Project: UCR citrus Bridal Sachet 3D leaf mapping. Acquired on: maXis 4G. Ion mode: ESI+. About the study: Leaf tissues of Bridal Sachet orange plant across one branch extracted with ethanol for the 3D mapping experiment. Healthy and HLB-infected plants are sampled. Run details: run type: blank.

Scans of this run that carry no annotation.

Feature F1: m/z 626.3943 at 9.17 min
{"productMz": [127.032, 138.058, 165.101, 173.037, 178.110, 188.063, 240.150, 249.023, 375.202, 448.213, 467.826, 567.259, 624.774, 626.397],
 "relInt": [5, 3, 5, 6, 5, 4, 4, 6, 13, 3, 3, 4, 4, 100]}

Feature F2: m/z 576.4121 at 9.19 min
{"productMz": [89.056, 121.061, 133.086, 165.093, 177.111, 209.113, 233.192, 277.216, 321.240, 447.259, 559.384, 560.390, 561.389, 576.416],
 "relInt": [9, 4, 7, 4, 5, 3, 8, 11, 1, 6, 31, 10, 2, 100]}

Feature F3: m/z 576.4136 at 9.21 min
{"productMz": [87.041, 89.056, 121.063, 133.083, 165.090, 177.112, 233.192, 277.214, 278.221, 447.266, 448.264, 559.388, 560.395, 576.415],
 "relInt": [2, 8, 3, 7, 4, 4, 6, 5, 2, 2, 3, 24, 6, 100]}

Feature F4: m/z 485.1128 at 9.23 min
{"productMz": [89.057, 121.063, 165.088, 209.113, 221.137, 223.067, 225.064, 233.187, 277.204, 301.063, 321.253, 359.225, 471.332, 485.118],
 "relInt": [36, 32, 25, 9, 22, 11, 17, 13, 8, 10, 11, 13, 67, 100]}

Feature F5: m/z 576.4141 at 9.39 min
{"productMz": [89.055, 133.083, 147.077, 165.091, 177.111, 221.138, 233.190, 234.195, 277.215, 303.236, 447.259, 559.389, 560.388, 576.415],
 "relInt": [5, 8, 2, 2, 5, 3, 7, 1, 11, 1, 3, 23, 6, 100]}

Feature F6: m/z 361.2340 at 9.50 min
{"productMz": [90.972, 192.181, 249.106, 359.255, 361.238],
 "relInt": [8, 11, 9, 6, 100]}

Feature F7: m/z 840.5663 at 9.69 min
{"productMz": [87.040, 89.055, 121.065, 131.064, 133.085, 165.089, 177.109, 193.123, 219.129, 232.796, 233.189, 243.117, 823.552, 840.568],
 "relInt": [12, 13, 12, 9, 26, 20, 12, 9, 8, 9, 31, 7, 12, 100]}

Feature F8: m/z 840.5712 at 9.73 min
{"productMz": [87.040, 89.056, 133.079, 135.081, 145.058, 177.116, 233.197, 234.195, 259.211, 260.201, 277.219, 278.220, 823.549, 840.570],
 "relInt": [15, 12, 9, 10, 10, 13, 22, 8, 8, 10, 15, 11, 16, 100]}

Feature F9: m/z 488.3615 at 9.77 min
{"productMz": [89.056, 121.062, 133.079, 147.078, 165.091, 177.107, 233.195, 271.163, 277.220, 359.209, 471.331, 472.332, 473.353, 488.362],
 "relInt": [30, 21, 9, 11, 12, 13, 32, 6, 15, 40, 87, 13, 6, 100]}

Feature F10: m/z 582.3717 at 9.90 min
{"productMz": [127.038, 130.019, 141.057, 171.062, 174.059, 199.089, 243.114, 318.168, 337.910, 439.906, 509.272, 579.341, 579.425, 582.372],
 "relInt": [4, 3, 3, 3, 3, 5, 3, 3, 3, 3, 5, 4, 3, 100]}

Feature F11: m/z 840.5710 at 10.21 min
{"productMz": [89.056, 115.073, 121.073, 122.066, 131.068, 133.085, 178.139, 233.188, 277.221, 278.210, 343.897, 823.525, 837.564, 840.568],
 "relInt": [32, 7, 7, 6, 8, 25, 8, 17, 17, 9, 6, 12, 6, 100]}

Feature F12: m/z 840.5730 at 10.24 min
{"productMz": [89.056, 93.049, 147.073, 177.113, 231.166, 233.179, 237.121, 259.081, 277.217, 548.807, 714.472, 823.559, 824.560, 840.570],
 "relInt": [12, 8, 7, 9, 5, 8, 5, 6, 24, 6, 10, 12, 8, 100]}
